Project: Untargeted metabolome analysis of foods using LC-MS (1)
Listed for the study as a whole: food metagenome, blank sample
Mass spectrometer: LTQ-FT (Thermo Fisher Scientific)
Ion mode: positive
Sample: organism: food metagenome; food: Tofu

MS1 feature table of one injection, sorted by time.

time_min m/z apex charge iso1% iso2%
55.85 957.509 1.0e5 - - -
55.85 915.456 2.8e4 - - -
55.85 738.318 2.7e4 2 72 -
55.89 735.841 1.6e5 2 76 -
55.89 331.102 1.1e5 1 12 -
55.89 777.290 6.2e4 2 80 -
55.89 746.302 4.9e4 2 61 -
55.89 754.289 3.7e4 2 85 -
55.89 754.787 3.6e4 - - -
55.89 504.173 2.8e4 - - -
55.89 727.577 2.4e4 - - -
55.89 1043.508 2.3e4 - - -
55.89 727.630 2.1e4 - - -
55.94 1454.160 1.5e5 2 273 -
55.94 1456.659 4.8e4 - - -
55.94 1192.074 2.6e4 - - -
56.01 1417.655 7.5e4 - - -
56.01 1418.165 4.4e4 - - -
56.05 509.123 9.2e4 1 33 -
56.05 989.501 5.8e4 1 46 -
56.05 629.351 3.5e4 - - -
56.09 1094.578 2.4e4 - - -
56.09 1307.142 2.1e4 - - -
56.13 1321.645 6.0e4 1 94 -
56.13 945.506 5.1e4 1 52 -
56.13 1073.554 2.0e4 - - -
56.17 1155.078 3.8e4 - - -
56.17 1338.614 1.9e4 - - -
56.22 644.304 7.4e4 2 63 -
56.22 923.509 2.1e4 - - -
56.25 1313.631 7.6e4 1 130 84
56.25 1388.152 6.6e4 - - -
56.25 1343.109 3.1e4 - - -
56.25 1171.602 2.9e4 - - -
56.25 765.445 2.0e4 - - -
56.29 911.502 1.3e5 1 44 -
56.29 633.399 1.3e5 1 39 -
56.29 783.452 1.2e5 1 44 -
56.29 651.410 9.5e4 1 33 -
56.29 1315.124 8.7e4 1 30 -
56.29 717.298 5.1e4 2 98 -
56.29 615.388 5.0e4 - - -
56.29 797.466 3.9e4 - - -
56.29 943.743 3.0e4 3 128 -
56.29 673.219 2.7e4 - - -
56.29 747.085 2.6e4 - - -
56.29 1424.659 2.6e4 2 181 -
56.29 457.368 2.1e4 - - -
56.29 1127.640 2.0e4 - - -
56.33 462.161 1.3e5 1 22 -
56.33 725.285 1.0e5 2 73 -
56.33 330.118 8.6e4 - - -
56.33 964.823 4.6e4 - - -
56.33 1404.163 4.5e4 2 160 -
56.33 724.778 4.2e4 - - -
56.33 1108.007 3.7e4 1 40 -
56.33 563.830 3.2e4 - - -
56.33 560.322 3.0e4 - - -
56.33 748.638 2.4e4 - - -
56.33 709.313 2.1e4 2 65 -
56.41 706.838 9.9e4 2 75 -
56.41 948.738 5.5e4 3 144 -
56.41 689.319 5.5e4 2 129 -
56.41 814.467 4.4e4 - - -
56.41 748.287 3.9e4 2 69 -
56.41 562.950 3.7e4 - - -
56.41 517.717 3.0e4 - - -
56.41 612.642 3.0e4 - - -
56.41 561.193 3.0e4 - - -
56.41 967.404 2.8e4 - - -
56.41 573.231 2.4e4 - - -
56.41 1089.571 2.2e4 - - -
56.41 846.066 2.1e4 - - -
56.41 632.301 2.0e4 2 66 -
56.49 941.511 1.6e5 1 51 24
56.49 1416.654 1.2e5 2 131 -
56.49 1437.653 1.1e5 1 88 -
56.49 624.307 7.3e4 2 73 -
56.55 769.286 2.0e4 - - -
56.58 1075.572 7.0e4 1 57 24
56.58 1045.522 6.7e4 1 49 -
56.62 899.501 1.2e5 1 46 14
56.65 1337.638 4.7e4 - - -
56.65 989.496 4.5e4 1 55 -
56.65 1175.573 2.1e4 2 126 -
56.69 666.317 9.5e4 2 75 -
56.69 1331.633 2.5e4 1 59 -
56.76 712.323 9.2e4 2 72 -
56.79 1061.553 8.3e4 1 59 23
56.79 1349.642 3.3e4 1 74 -
56.79 631.295 2.0e4 - - -
56.83 811.446 3.1e4 1 42 -
56.87 746.289 3.5e4 2 80 -
56.87 1393.663 2.0e4 1 89 -
56.92 618.342 1.4e5 1 39 12
56.92 463.144 1.1e5 1 21 -
56.92 659.309 1.0e5 2 70 -
56.92 1438.163 8.5e4 2 250 -
56.92 665.310 7.7e4 2 69 -
56.92 738.304 2.8e4 - - -
56.92 307.102 2.5e4 - - -
56.96 1125.559 4.0e4 2 120 -
56.96 1003.516 2.5e4 - - -
57.03 795.452 1.3e5 1 40 21
57.03 971.481 3.0e4 - - -
57.03 639.263 2.7e4 - - -
57.09 1096.557 5.5e4 2 98 -
57.09 971.488 3.9e4 1 48 -
57.09 709.305 3.0e4 2 64 -
57.09 398.231 2.4e4 - - -
57.09 1204.583 2.2e4 1 46 -
57.09 1073.552 2.1e4 1 61 -
57.09 681.326 1.9e4 2 54 -
57.14 421.134 1.4e5 1 19 -
57.14 462.161 4.5e4 - - -
57.14 717.288 3.8e4 2 80 -
57.14 943.522 3.8e4 1 65 -
57.14 330.118 3.3e4 - - -
57.14 738.804 2.3e4 2 49 -
57.19 633.292 9.6e4 1 41 -
57.19 1408.662 7.8e4 2 126 -
57.19 1382.672 3.5e4 - - -
57.19 1388.656 2.4e4 - - -
57.19 1234.602 2.3e4 - - -
57.19 1372.638 2.1e4 2 150 -
57.22 945.505 1.4e5 1 49 15
57.22 683.319 1.2e5 2 93 -
57.22 510.224 6.0e4 1 33 -
57.22 1365.635 4.6e4 1 61 -
57.22 1321.644 3.5e4 1 70 -
57.22 1071.543 3.3e4 1 61 -
57.22 699.838 2.1e4 - - -
57.22 843.091 2.1e4 - - -
57.26 289.092 1.2e5 1 15 -
57.26 783.452 6.6e4 - - -
57.26 1402.159 2.4e4 - - -
57.26 602.298 2.3e4 - - -
57.26 675.321 2.2e4 - - -
57.30 1201.602 9.5e4 1 65 -
57.30 601.303 8.4e4 2 46 -
57.30 1061.553 7.3e4 1 54 -
57.30 1349.641 4.6e4 1 76 -
57.30 746.289 4.1e4 1 62 -
57.30 599.307 3.5e4 1 38 -
57.34 923.502 8.6e4 1 49 -
57.34 987.484 5.9e4 1 54 -
57.34 1335.123 3.2e4 - - -
57.38 1291.128 3.4e4 2 155 -
57.38 1305.633 3.0e4 2 126 -
57.44 1232.112 8.6e4 1 48 -
57.44 1122.533 4.8e4 1 72 -
57.44 663.782 2.2e4 - - -
57.44 618.303 2.2e4 - - -
57.49 1069.563 2.7e4 1 91 -
57.49 666.265 2.1e4 2 66 -
57.54 1135.558 4.3e4 1 58 106
57.54 631.384 3.1e4 - - -
57.54 1004.531 2.2e4 2 110 -
57.57 762.331 5.9e4 2 81 -
57.57 911.503 3.6e4 - - -
57.61 929.512 1.3e5 1 51 17
57.61 944.501 2.5e4 - - -
57.61 1269.613 1.9e4 1 88 -
57.64 800.361 2.0e4 2 86 -
57.69 542.279 4.4e4 - - -
57.74 704.326 7.7e4 2 60 -
57.74 943.495 5.4e4 - - -
57.74 625.812 4.0e4 2 71 -
57.74 1076.544 3.4e4 - - -
57.74 1174.068 2.2e4 - - -
57.74 307.103 2.0e4 - - -
57.78 1095.058 4.1e4 2 147 -
57.78 979.550 3.9e4 - - -
57.78 518.743 3.5e4 - - -
57.78 526.731 3.0e4 - - -
57.78 1344.620 2.6e4 - - -
57.83 811.448 8.0e4 1 53 -
57.83 1197.092 6.5e4 2 141 -
57.83 939.493 5.5e4 1 49 -
57.83 547.243 4.0e4 - - -
57.83 665.319 3.9e4 2 95 -
57.83 957.773 2.7e4 - - -
57.83 748.639 2.4e4 - - -
57.83 1329.633 2.4e4 - - -
57.83 957.178 2.3e4 - - -
57.83 673.225 2.1e4 - - -
57.83 612.646 2.1e4 - - -
57.83 956.985 1.9e4 - - -
57.89 727.844 1.4e5 2 77 -
57.89 1198.605 4.0e4 - - -
57.89 746.293 3.5e4 2 93 -
57.89 738.304 3.3e4 2 76 -
57.89 330.118 2.6e4 - - -
57.89 750.200 2.5e4 - - -
57.89 964.820 2.4e4 - - -
57.89 1275.596 2.4e4 - - -
57.89 517.716 2.2e4 - - -
57.89 1134.570 2.1e4 - - -
57.94 649.395 5.8e4 1 40 -
57.94 1115.545 4.0e4 2 98 -
